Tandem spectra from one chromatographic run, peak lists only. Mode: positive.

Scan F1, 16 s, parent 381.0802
productMz <- c(381.0811, 116.0707, 160.0753, 147.0430, 379.1575, 362.2641, 85.0296, 118.0874, 203.0544, 117.0741, 322.1294, 177.0536, 289.0404, 379.0681, 241.1569, 220.1204, 275.0621, 218.1212, 145.0487, 144.0999, 252.0711, 130.0888)
abundance <- c(100, 47, 11, 7, 5, 4, 4, 4, 4, 4, 4, 3, 3, 3, 3, 3, 3, 3, 3, 3, 2, 2)

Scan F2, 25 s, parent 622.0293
productMz <- c(622.0270, 540.0076, 331.9551, 289.0891, 351.9565, 229.9209, 558.0238, 413.9790, 541.0081, 227.9260, 206.9711, 248.9206, 289.9412, 393.9667, 455.9886, 269.9351, 287.9559, 245.9307, 210.9194, 477.9789, 349.9643, 186.9613)
abundance <- c(100, 12, 6, 6, 5, 5, 5, 4, 4, 4, 4, 4, 3, 3, 3, 3, 3, 3, 3, 3, 2, 2)

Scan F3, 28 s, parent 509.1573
productMz <- c(281.0790, 251.0686, 299.0912, 282.0792, 259.0994, 289.0906, 177.0534, 252.0716, 269.0813, 247.1255, 260.0977, 120.0826, 182.0818, 85.0276, 136.0766, 113.0354, 275.0265, 225.0728, 203.0527, 300.0958, 178.0574, 229.0850)
abundance <- c(100, 28, 21, 15, 13, 11, 10, 10, 8, 7, 6, 6, 6, 5, 5, 5, 4, 4, 4, 4, 4, 3)

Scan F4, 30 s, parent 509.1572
productMz <- c(281.0781, 251.0700, 282.0844, 177.0564, 289.0883, 299.0900, 252.0753, 269.0761, 409.1012, 225.0813, 132.0996, 147.0466, 183.0960, 251.1220, 283.0840, 281.0316, 226.0748)
abundance <- c(100, 54, 24, 16, 15, 14, 6, 5, 5, 4, 4, 4, 4, 4, 3, 3, 3)

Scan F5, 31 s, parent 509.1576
productMz <- c(281.0795, 251.0689, 282.0814, 177.0565, 299.0876, 283.0858, 289.0897, 136.0609, 269.0711, 188.0707, 225.0723, 300.0966, 120.0814)
abundance <- c(100, 44, 15, 14, 11, 5, 5, 5, 5, 5, 4, 4, 4)

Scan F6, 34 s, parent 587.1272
productMz <- c(275.0217, 321.0271, 327.1594, 587.1277, 425.0742, 268.1019, 234.9870, 483.0785, 303.0157, 320.0220, 147.0466, 248.9687, 145.0477, 277.0024, 341.0422, 339.0335, 259.0947, 121.0269, 146.0570, 484.0864, 331.1807, 274.0165)
abundance <- c(100, 60, 48, 37, 34, 31, 26, 25, 21, 21, 19, 17, 14, 13, 12, 11, 10, 10, 10, 9, 9, 9)

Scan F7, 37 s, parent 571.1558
productMz <- c(571.1547, 345.2399, 306.0813, 185.0132, 305.0572, 365.0774, 327.1549, 203.0252, 289.0865, 203.0545, 243.1700, 290.0931, 271.0990, 409.1053, 229.0852, 303.1020, 158.9986, 300.1378, 229.1050, 328.1643, 227.0233, 438.1150)
abundance <- c(100, 77, 58, 53, 46, 33, 33, 28, 24, 22, 20, 20, 19, 18, 17, 16, 16, 15, 15, 15, 14, 14)

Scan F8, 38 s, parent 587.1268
productMz <- c(275.0237, 327.1572, 321.0329, 328.1638, 289.0889, 483.0797, 587.1331, 303.0194, 259.0968, 425.0714, 234.9881, 245.0167, 216.9826, 239.0736, 339.0390, 248.9657, 304.0200, 198.9702, 319.0932, 271.0970, 297.1118, 145.0518)
abundance <- c(100, 87, 60, 45, 45, 43, 41, 37, 33, 32, 30, 22, 21, 20, 18, 18, 17, 15, 15, 14, 14, 13)

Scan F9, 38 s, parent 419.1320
productMz <- c(409.1060, 185.0113, 85.0292, 245.0372, 145.0483, 234.0594, 97.0285, 124.9917, 286.0858, 158.9751, 289.0858, 195.0962, 189.1212, 258.0259, 81.0319, 305.0542, 171.0131, 184.0851, 323.0598, 342.0743, 410.1012, 163.9999)
abundance <- c(100, 70, 52, 51, 44, 38, 34, 31, 29, 27, 27, 23, 22, 22, 21, 20, 20, 18, 16, 16, 16, 16)

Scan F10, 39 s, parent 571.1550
productMz <- c(243.1740, 345.2389, 571.1499, 305.0568, 229.0888, 81.0298, 289.0870, 327.1628, 239.0699, 306.0858, 85.0306, 147.0416, 241.0912, 328.1615, 346.2496, 258.0399, 285.1061, 448.5353, 347.0778, 312.2439, 187.0353, 388.0905)
abundance <- c(100, 91, 59, 33, 32, 30, 28, 28, 21, 19, 17, 15, 14, 14, 14, 13, 13, 12, 12, 11, 11, 11)

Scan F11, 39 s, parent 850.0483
productMz <- c(807.9938, 850.0482, 809.0068, 417.0071, 245.9421, 207.0701, 435.0014, 320.9146, 552.0895, 655.9796, 214.9827, 490.1125, 788.0308, 166.0317, 236.9553, 537.0457, 185.0460, 467.1855, 492.5616, 185.9540, 90.9431, 543.9531)
abundance <- c(100, 23, 11, 8, 8, 8, 7, 6, 6, 6, 6, 6, 6, 6, 6, 6, 6, 6, 6, 5, 5, 5)

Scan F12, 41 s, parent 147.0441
productMz <- c(147.0443, 119.0489, 91.0555, 130.0535, 123.9629, 120.0823, 128.9499, 118.9439, 79.0170, 133.0564, 122.0335, 122.9639, 124.0457, 130.0875, 118.0659, 105.9514, 128.0450, 141.0415, 106.0040, 124.0157, 90.9459, 105.0676)
abundance <- c(100, 16, 5, 5, 5, 4, 4, 4, 4, 4, 3, 3, 3, 3, 2, 2, 2, 2, 2, 2, 2, 2)

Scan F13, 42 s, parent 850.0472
productMz <- c(807.9986, 227.9285, 808.9949, 225.9339, 850.0462, 431.9586, 147.0460, 262.9408, 175.9992, 807.9006, 444.9016, 525.1193, 451.1690, 468.9975, 675.9839, 111.9788, 662.0532, 216.9533, 234.9443, 270.1739, 271.0589, 410.0022)
abundance <- c(100, 16, 15, 9, 9, 8, 7, 7, 7, 6, 6, 6, 6, 6, 5, 5, 5, 5, 5, 5, 5, 5)

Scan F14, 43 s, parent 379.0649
productMz <- c(160.0779, 379.0674, 322.1328, 233.0259, 377.1423, 147.0425, 169.0246, 220.1169, 161.0782, 151.0393, 259.0970, 257.0771, 218.1233, 354.0807, 202.0722, 336.1565, 235.0307, 233.9595, 300.0616, 250.0656, 170.9916, 173.0899)
abundance <- c(100, 78, 60, 39, 33, 32, 17, 15, 14, 14, 12, 12, 11, 10, 9, 9, 9, 9, 9, 9, 9, 9)

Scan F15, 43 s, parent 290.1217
productMz <- c(251.0702, 200.0834, 229.0863, 202.0848, 230.1189, 272.1280, 269.0748, 144.0831, 244.0736, 216.1068, 175.0397, 259.1008, 141.0095, 142.0139, 244.1328, 260.0967, 274.0955, 245.0832, 203.0519, 185.0439, 215.1474, 120.0784)
abundance <- c(100, 87, 66, 42, 31, 25, 20, 14, 13, 13, 13, 12, 12, 11, 11, 11, 11, 10, 9, 9, 9, 9)

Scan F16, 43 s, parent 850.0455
productMz <- c(808.0019, 850.0458, 675.9731, 308.0905, 623.7430, 398.0688, 525.1510, 650.5498, 494.1461, 277.0024, 693.9827, 543.9741, 484.1656, 314.9619, 338.9647, 530.1938, 540.1725, 256.9697, 398.0016, 471.9778, 585.6543, 809.0001)
abundance <- c(100, 36, 23, 14, 14, 13, 13, 13, 12, 12, 11, 11, 11, 10, 10, 10, 10, 10, 10, 10, 10, 10)

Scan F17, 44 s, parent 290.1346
productMz <- c(290.1371, 251.0694, 229.0881, 200.0849, 230.1166, 272.1312, 230.0920, 202.0876, 269.0777, 141.0128, 190.0851, 203.0506, 216.1021, 262.1099, 172.0768, 273.1321, 246.1218, 275.0699, 213.0497, 185.0613, 248.9933, 231.1157)
abundance <- c(100, 85, 75, 65, 60, 28, 25, 25, 21, 20, 17, 16, 15, 15, 15, 14, 13, 13, 13, 12, 12, 11)

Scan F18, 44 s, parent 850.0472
productMz <- c(808.0018, 523.1398, 850.0411, 809.0098, 379.1346, 395.2572, 675.9909, 299.9270, 214.0052, 810.0111, 233.0333, 228.9136, 342.0867, 359.0942, 382.9214, 227.1021, 227.9279, 304.1044, 794.1649, 173.9938, 247.0085, 248.9193)
abundance <- c(100, 20, 18, 16, 13, 13, 12, 11, 10, 9, 9, 8, 8, 8, 7, 7, 7, 7, 7, 7, 7, 7)

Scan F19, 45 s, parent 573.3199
productMz <- c(345.2414, 349.1374, 243.1719, 327.1602, 125.0589, 350.1430, 271.0927, 247.1290, 205.0943, 81.0304, 283.0449, 379.0598, 251.0601, 430.1358, 147.0424, 224.0584, 243.0636, 248.0386, 383.0665, 527.1077, 229.0889, 310.1500)
abundance <- c(100, 63, 55, 51, 30, 23, 21, 21, 17, 17, 16, 13, 11, 11, 11, 11, 10, 10, 10, 10, 10, 10)

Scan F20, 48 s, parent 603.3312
productMz <- c(345.2391, 327.1616, 349.1448, 259.0967, 243.1734, 346.2423, 81.0300, 328.1706, 148.0493, 229.0913, 147.0436, 386.1253, 228.0455, 140.9806, 536.9936, 135.0454, 125.0569, 272.1023, 287.2337, 327.2031, 303.0273, 343.2262)
abundance <- c(100, 75, 72, 36, 30, 30, 28, 19, 18, 18, 16, 15, 13, 12, 12, 12, 11, 10, 10, 10, 10, 10)

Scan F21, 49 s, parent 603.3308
productMz <- c(345.2425, 349.1450, 327.1620, 243.1737, 125.0551, 346.2392, 259.0995, 379.0691, 81.0292, 350.1451, 285.1087, 244.1726, 229.0827, 304.1288, 120.0661, 199.0638, 344.1039, 339.0722, 363.2481, 199.0880, 457.0986, 215.1436)
abundance <- c(100, 60, 39, 33, 21, 19, 19, 13, 13, 12, 11, 11, 11, 9, 9, 8, 8, 8, 8, 7, 7, 7)

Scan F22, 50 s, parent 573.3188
productMz <- c(345.2397, 349.1440, 243.1680, 346.2521, 327.1696, 81.0309, 143.0720, 125.0594, 361.0567, 251.1246, 86.9061, 188.0807, 242.8509, 467.4642, 298.9764, 489.0873, 125.0087, 134.9651, 343.2227, 351.1382, 205.1049, 253.0828)
abundance <- c(100, 83, 51, 30, 27, 21, 17, 17, 14, 13, 13, 12, 11, 11, 11, 11, 10, 10, 10, 10, 10, 10)

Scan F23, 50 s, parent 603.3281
productMz <- c(345.2404, 349.1438, 243.1690, 346.2418, 259.0964, 125.0557, 230.0485, 379.0655, 345.1936, 327.1566, 183.0991, 450.5225, 229.0424, 181.0731, 244.9684, 189.0736, 531.0506, 283.1326, 201.9762, 335.0290, 337.0421, 341.1742)
abundance <- c(100, 83, 48, 34, 34, 25, 25, 22, 20, 19, 18, 17, 15, 14, 14, 14, 14, 13, 13, 12, 12, 12)

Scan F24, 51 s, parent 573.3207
productMz <- c(345.2398, 349.1391, 243.1742, 188.0694, 125.0605, 205.0979, 346.2462, 81.0317, 229.0908, 147.0438, 277.9315, 187.0681, 116.0739, 233.1523, 327.1214, 329.0561, 339.0870, 480.5822, 177.0024, 214.0207, 228.0953, 259.0930)
abundance <- c(100, 37, 23, 20, 17, 13, 13, 12, 9, 8, 7, 7, 7, 6, 6, 6, 6, 6, 6, 6, 6, 6)

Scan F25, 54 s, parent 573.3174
productMz <- c(345.2439, 349.1404, 243.1724, 346.2441, 81.0308, 229.0879, 125.0571, 281.0750, 327.1675, 227.0853, 344.2239, 373.0794, 188.0671, 398.1888, 238.0597, 243.1288, 247.1384, 406.1062, 141.0651, 321.1996, 99.0789, 335.0671)
abundance <- c(100, 75, 65, 41, 32, 30, 26, 26, 19, 17, 16, 16, 13, 12, 12, 12, 12, 12, 11, 11, 11, 11)

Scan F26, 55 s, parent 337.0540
productMz <- c(337.0567, 147.0463, 175.0823, 217.0854, 259.1003, 210.9370, 319.0390, 237.0144, 121.0189, 163.1351, 285.0478, 113.0226, 151.0723, 201.1687, 243.0992, 318.0590, 207.0506, 221.1010, 283.0963, 144.9915, 149.0948, 229.0531)
abundance <- c(100, 60, 26, 22, 19, 18, 18, 17, 15, 15, 15, 14, 14, 14, 14, 14, 14, 14, 14, 13, 13, 13)

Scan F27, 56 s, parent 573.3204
productMz <- c(345.2402, 349.1406, 327.1595, 125.0563, 243.1745, 147.0453, 81.0336, 346.2378, 135.1184, 229.0863, 188.0690, 213.0464, 203.9954, 297.1236, 247.1205, 119.0483, 277.0416, 332.0301, 536.1158, 183.0776, 203.0179, 252.0676)
abundance <- c(100, 68, 64, 60, 53, 32, 27, 22, 19, 18, 16, 15, 15, 15, 14, 13, 13, 13, 12, 12, 12, 12)

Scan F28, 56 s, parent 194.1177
productMz <- c(194.1209, 161.0361, 135.0434, 152.0307, 184.0517, 173.0532, 151.1089, 167.0868, 151.9527, 162.0351, 180.9686, 84.0827, 128.0597, 179.0524, 84.9612, 170.0423, 149.0080, 175.9949, 177.1103, 107.9528, 175.0540, 183.0717)
abundance <- c(100, 57, 30, 27, 24, 14, 13, 13, 12, 12, 12, 12, 12, 12, 11, 11, 11, 11, 11, 10, 10, 10)

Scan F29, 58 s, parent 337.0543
productMz <- c(337.0552, 147.0427, 251.0642, 205.0885, 177.1484, 112.0396, 328.0923, 334.0984, 158.0785, 247.0295, 126.9546, 160.0407, 317.9032, 158.0289, 172.0165, 251.0248, 186.0500, 263.9226, 315.1049, 319.0711, 175.0279, 215.0164)
abundance <- c(100, 15, 12, 9, 9, 9, 9, 9, 8, 8, 8, 8, 8, 7, 7, 7, 7, 7, 7, 7, 6, 6)

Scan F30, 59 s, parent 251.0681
productMz <- c(251.0680, 85.0679, 109.0991, 216.8961, 162.0676, 195.0695, 155.0278, 192.0531, 121.0305, 205.1280, 232.2805, 86.0977, 233.1636, 75.0427, 105.0323, 88.0760, 162.0885, 162.1743, 231.1836, 204.0812, 111.0446, 112.0375)
abundance <- c(100, 4, 4, 4, 4, 4, 4, 4, 3, 3, 3, 3, 3, 3, 3, 3, 3, 3, 3, 3, 3, 3)

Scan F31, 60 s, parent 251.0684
productMz <- c(251.0692, 248.0762, 121.1005, 105.0275, 161.0157, 97.0269, 185.0856, 150.0398, 165.1733, 202.1031, 242.0824, 166.0878, 230.0173, 136.0775, 192.9543, 120.0423, 136.0616, 172.0374, 211.0643, 174.9925, 193.0855, 120.0803)
abundance <- c(100, 3, 3, 3, 3, 2, 2, 2, 2, 2, 2, 2, 2, 2, 2, 2, 2, 2, 2, 2, 2, 2)

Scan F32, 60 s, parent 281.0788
productMz <- c(281.0785, 234.7626, 79.0545, 103.0757, 115.0762, 136.0778, 97.1030, 230.0083, 218.0327, 275.0938, 172.0794, 193.0905, 173.0339, 174.9651, 119.0895, 147.0475, 135.0775, 148.9867, 121.0970, 116.0374, 249.1419, 131.0507)
abundance <- c(100, 9, 8, 7, 7, 7, 7, 7, 7, 7, 7, 7, 6, 6, 6, 6, 6, 6, 6, 6, 6, 5)

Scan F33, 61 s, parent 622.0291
productMz <- c(622.0287, 540.0100, 477.9869, 269.9370, 267.9395, 331.9620, 290.9244, 541.0132, 393.9646, 415.9696, 455.9879, 210.9180, 229.9248, 373.9654, 245.9368, 274.9346, 329.9565, 307.1290, 602.0232, 228.9099, 395.9681, 225.9327)
abundance <- c(100, 12, 6, 6, 4, 4, 3, 3, 3, 3, 3, 3, 3, 3, 3, 3, 3, 2, 2, 2, 2, 2)

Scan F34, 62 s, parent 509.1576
productMz <- c(281.0797, 251.0675, 282.0814, 225.0762, 299.0919, 183.0646, 269.0855, 122.0280, 226.0811, 300.0944, 252.0718, 227.0868, 261.1198)
abundance <- c(100, 29, 22, 18, 11, 8, 6, 6, 6, 5, 4, 4, 3)

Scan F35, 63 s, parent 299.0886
productMz <- c(136.0624, 231.1020, 152.0587, 105.0348, 153.0602, 282.0969, 131.0853, 175.0384, 216.0079, 111.0793, 197.0633, 77.0364, 209.1235, 276.8707, 101.0583, 128.0379, 233.0905, 292.9709, 264.1196, 200.9859, 270.1013, 286.0597)
abundance <- c(100, 33, 33, 32, 24, 21, 19, 18, 16, 15, 15, 15, 14, 14, 13, 13, 13, 13, 12, 12, 12, 12)

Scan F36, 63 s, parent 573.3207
productMz <- c(345.2381, 349.1400, 327.1658, 81.0317, 125.0567, 346.2457, 188.0701, 205.0500, 177.0524, 284.9657, 347.1441, 316.1003, 279.1265, 349.0622, 253.1495, 294.1527, 144.9794, 205.1027, 217.0791, 215.1402, 84.9588, 347.2468)
abundance <- c(100, 51, 35, 28, 26, 18, 17, 16, 14, 13, 12, 11, 10, 10, 10, 10, 9, 9, 9, 9, 9, 9)

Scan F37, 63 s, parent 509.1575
productMz <- c(281.0801, 251.0692, 282.0811, 225.0760, 299.0901, 252.0752, 300.0959, 259.0994, 269.0882, 261.1043, 183.0622, 155.0705, 184.0687, 181.0966)
abundance <- c(100, 58, 16, 14, 10, 8, 6, 5, 5, 4, 4, 3, 3, 3)

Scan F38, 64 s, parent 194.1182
productMz <- c(194.1194, 135.0449, 161.0354, 133.0624, 133.0281, 122.0643, 157.0552, 114.9549, 108.0550, 142.0793, 166.1280, 179.0296, 146.0215, 149.0142, 107.0449)
abundance <- c(100, 25, 23, 13, 9, 8, 7, 7, 7, 7, 6, 6, 6, 3, 2)

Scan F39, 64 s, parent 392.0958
productMz <- c(392.0997, 230.0430, 147.0536, 188.0676, 233.0964, 234.1137, 124.1080, 136.1169, 187.1420, 223.0354, 149.0229, 232.0994, 215.1348, 221.0432, 229.9829, 143.1280, 321.0747, 134.0733, 159.1186, 216.1141, 259.0945, 267.1145)
abundance <- c(100, 11, 11, 10, 9, 9, 9, 8, 8, 8, 8, 8, 7, 7, 7, 7, 7, 6, 6, 6, 6, 6)

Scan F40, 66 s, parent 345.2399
productMz <- c(121.0285, 243.1720, 151.0382, 125.0553, 327.1595, 182.0822, 81.0305, 285.1341, 229.0774, 185.0808, 225.0911, 213.1520, 149.0542, 203.1196, 181.0497, 189.0793, 147.0472, 183.0887, 95.0870, 232.9171, 137.0802, 223.1021)
abundance <- c(100, 90, 67, 55, 51, 50, 50, 50, 46, 40, 34, 27, 26, 26, 25, 25, 23, 23, 22, 22, 22, 22)

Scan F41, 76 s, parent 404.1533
productMz <- c(404.1558, 177.0560, 188.0726, 205.0984, 147.0432, 178.0581, 402.1650, 127.0395, 146.0654, 136.0399, 271.1045, 200.0385, 201.1222, 280.0857, 224.0919, 342.0721, 229.1301, 105.0328, 269.1352, 159.0810, 84.0884, 185.1658)
abundance <- c(100, 33, 30, 23, 18, 16, 13, 11, 9, 8, 8, 8, 7, 7, 7, 7, 7, 6, 6, 6, 6, 6)

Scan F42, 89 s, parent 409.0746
productMz <- c(409.0735, 177.0543, 233.0265, 199.0354, 162.0417, 145.0290, 136.0610, 145.0488, 407.1800, 281.1001, 147.0430, 86.0974, 190.0892, 214.0862, 364.2419, 117.0346, 175.0429, 103.0408, 85.0295, 231.0573, 249.0791, 160.0740)
abundance <- c(100, 38, 33, 33, 18, 15, 11, 11, 11, 10, 7, 6, 6, 5, 5, 4, 4, 4, 4, 4, 4, 4)

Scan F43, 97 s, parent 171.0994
productMz <- c(171.0997, 125.0964, 145.0634, 153.0912, 134.0177, 144.0814, 91.0544, 129.9833, 83.0860, 104.0355, 128.9619, 86.0954, 109.1016, 169.0893, 168.0824, 155.1123, 135.0577, 138.0375)
abundance <- c(100, 7, 5, 4, 4, 4, 4, 4, 4, 4, 3, 3, 3, 3, 3, 3, 3, 2)

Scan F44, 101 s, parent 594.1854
productMz <- c(207.0654, 175.0392, 369.1204, 208.0691, 147.0428, 370.1205, 594.1845, 351.1116)
abundance <- c(100, 25, 19, 11, 8, 5, 3, 3)

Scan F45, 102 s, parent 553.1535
productMz <- c(553.1528, 229.0863, 207.0670, 245.0405, 331.1013, 176.0723, 223.0989, 223.0596, 121.0276, 327.1655, 509.1299, 332.1021, 257.1186, 175.0383, 385.1554, 283.0562, 224.0661, 337.0712, 145.0482, 323.1485, 536.1989, 550.2118)
abundance <- c(100, 20, 14, 13, 12, 8, 8, 7, 7, 6, 6, 5, 5, 5, 4, 4, 4, 4, 4, 3, 3, 3)

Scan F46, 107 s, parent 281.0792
productMz <- c(281.0786, 120.0811, 191.0896, 121.0316, 175.0366, 205.0434, 187.0360, 279.0646, 79.0531, 147.0428, 176.0513, 165.0869, 135.1174, 216.0307, 261.1033, 211.1024, 185.0485, 130.0820, 236.0915, 130.9747, 138.0568, 167.0616)
abundance <- c(100, 34, 34, 27, 24, 24, 23, 21, 20, 20, 19, 18, 18, 18, 17, 16, 16, 15, 15, 15, 14, 14)

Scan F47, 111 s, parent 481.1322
productMz <- c(481.1338, 176.0716, 251.0691, 437.1460, 207.0668, 177.0722, 229.0900, 206.0905, 233.0799, 145.0490, 119.0877, 214.1256, 232.0700, 271.0439, 249.1139, 252.0754, 152.0721, 320.0731, 185.0647, 298.1480, 147.0430, 184.1071)
abundance <- c(100, 47, 16, 15, 11, 10, 9, 9, 9, 8, 8, 8, 8, 8, 8, 7, 7, 6, 6, 6, 6, 6)

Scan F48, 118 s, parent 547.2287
productMz <- c(547.2278, 234.1106, 207.0668, 160.0762, 181.0491, 340.1175, 544.2432, 396.1608, 545.2470, 146.0603, 205.1342, 175.0396, 230.1154, 483.2390, 281.1072, 527.2200, 120.0820, 296.1411, 186.0980, 190.0872, 153.0543, 149.0616)
abundance <- c(100, 18, 14, 12, 12, 11, 7, 6, 6, 5, 5, 3, 3, 3, 3, 3, 2, 2, 2, 2, 2, 2)

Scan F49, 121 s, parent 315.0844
productMz <- c(315.0848, 151.0387, 282.0699, 227.0299, 157.1325, 86.0967, 144.1045, 127.0338, 205.0959, 221.0126, 295.0618, 179.0346, 183.0636, 185.1320, 230.0618, 259.0862, 134.0585, 263.0192, 195.0553, 105.0371, 132.1015, 204.0816)
abundance <- c(100, 62, 18, 13, 13, 12, 10, 10, 10, 10, 10, 10, 9, 8, 8, 8, 7, 7, 7, 6, 6, 6)

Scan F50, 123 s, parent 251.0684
productMz <- c(251.0681, 189.0572, 172.0830, 161.0582, 233.0827, 115.0477, 249.1108, 203.0256, 109.0980, 191.0891, 140.0771, 222.0471, 141.0678, 146.0601, 92.0540, 147.0830, 156.0913, 157.0969, 171.0452, 219.0202, 159.1172, 194.0784)
abundance <- c(100, 17, 15, 14, 12, 11, 11, 11, 10, 10, 10, 10, 10, 10, 9, 9, 9, 9, 9, 9, 9, 9)

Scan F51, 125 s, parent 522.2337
productMz <- c(522.2335, 209.1541, 207.0672, 223.0989, 520.2160, 295.1881, 213.0746, 259.0983, 177.0562, 263.0907, 225.1491, 193.0467, 207.1356, 191.0311, 519.2379, 331.1035, 227.1639, 191.1449, 149.0972, 203.0718, 219.1785, 175.0392)
abundance <- c(100, 83, 54, 39, 39, 38, 33, 33, 32, 32, 31, 26, 24, 24, 23, 22, 22, 22, 21, 21, 20, 20)

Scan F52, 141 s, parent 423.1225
productMz <- c(203.0704, 423.1237, 176.0708, 245.0815, 175.0393, 179.0486, 167.0710, 204.0729, 187.0390, 246.0843, 177.0735)
abundance <- c(100, 40, 28, 21, 16, 14, 12, 11, 11, 3, 3)

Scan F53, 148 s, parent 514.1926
productMz <- c(206.0814, 511.1787, 191.0581, 425.1429, 512.1860, 368.1326, 207.0843, 426.1432, 259.0991, 192.0614, 514.1895, 512.3414)
abundance <- c(100, 32, 15, 14, 12, 11, 10, 7, 5, 5, 4, 3)

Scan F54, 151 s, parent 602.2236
productMz <- c(234.1129, 602.2224, 232.0970, 190.0862, 600.2093, 189.0777, 235.1145, 396.1645, 394.1501, 207.0645, 216.1015, 175.0616, 233.1008, 121.0285, 599.2897, 329.0422, 249.1127, 397.1695, 191.0885)
abundance <- c(100, 78, 33, 21, 15, 13, 12, 12, 9, 9, 7, 6, 5, 4, 4, 4, 3, 3, 3)

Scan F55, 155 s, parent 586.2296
productMz <- c(380.1714, 586.2288, 218.1181, 207.0650, 175.0385, 381.1727, 174.0909, 200.1059, 219.1199, 147.0459, 119.0491, 208.0711, 228.1019, 260.1265, 329.0479, 382.1767, 336.1483)
abundance <- c(100, 85, 47, 35, 21, 20, 10, 7, 6, 6, 5, 4, 4, 4, 3, 3, 3)

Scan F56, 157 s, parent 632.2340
productMz <- c(264.1234, 632.2348, 265.1266, 205.0741, 220.0973, 219.0878, 246.1126)
abundance <- c(100, 29, 17, 9, 6, 5, 3)

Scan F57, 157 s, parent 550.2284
productMz <- c(224.1073, 242.1185, 105.0332, 225.1114, 243.1221, 200.0716, 218.0806, 192.0643)
abundance <- c(100, 71, 32, 17, 13, 11, 9, 4)

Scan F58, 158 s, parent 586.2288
productMz <- c(380.1714, 586.2292, 218.1181, 207.0657, 381.1745, 175.0394, 147.0443, 174.0915, 200.1068, 219.1215, 208.0678, 336.1451, 329.0469, 119.0500, 160.0750)
abundance <- c(100, 85, 39, 32, 24, 22, 11, 11, 7, 6, 6, 6, 5, 4, 3)

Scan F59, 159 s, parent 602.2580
productMz <- c(602.2584, 264.1231, 121.0288, 232.0965, 223.0959, 274.0714, 600.2054, 218.1175, 329.0455, 275.0745, 265.1266, 437.1250, 189.0789, 599.1855, 584.2491, 207.0647, 233.0983, 276.0782, 204.0638, 205.0776, 224.0996, 190.0842)
abundance <- c(100, 78, 37, 34, 32, 25, 21, 18, 14, 13, 12, 8, 8, 8, 7, 5, 5, 5, 5, 5, 5, 4)

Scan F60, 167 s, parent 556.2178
productMz <- c(556.2203, 229.0854, 380.1711, 247.0982, 218.1176, 207.0653, 177.0549, 230.0885, 381.1745, 299.0907, 175.0396, 232.0974, 248.1000, 174.0916, 213.0555, 145.0281, 200.1066, 223.0963, 225.0756, 409.1483, 178.0556, 336.1426)
abundance <- c(100, 95, 89, 56, 36, 34, 31, 24, 21, 18, 17, 16, 15, 14, 13, 12, 10, 10, 9, 9, 9, 8)

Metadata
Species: Citrus sinensis
MS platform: maXis 4G
Preparation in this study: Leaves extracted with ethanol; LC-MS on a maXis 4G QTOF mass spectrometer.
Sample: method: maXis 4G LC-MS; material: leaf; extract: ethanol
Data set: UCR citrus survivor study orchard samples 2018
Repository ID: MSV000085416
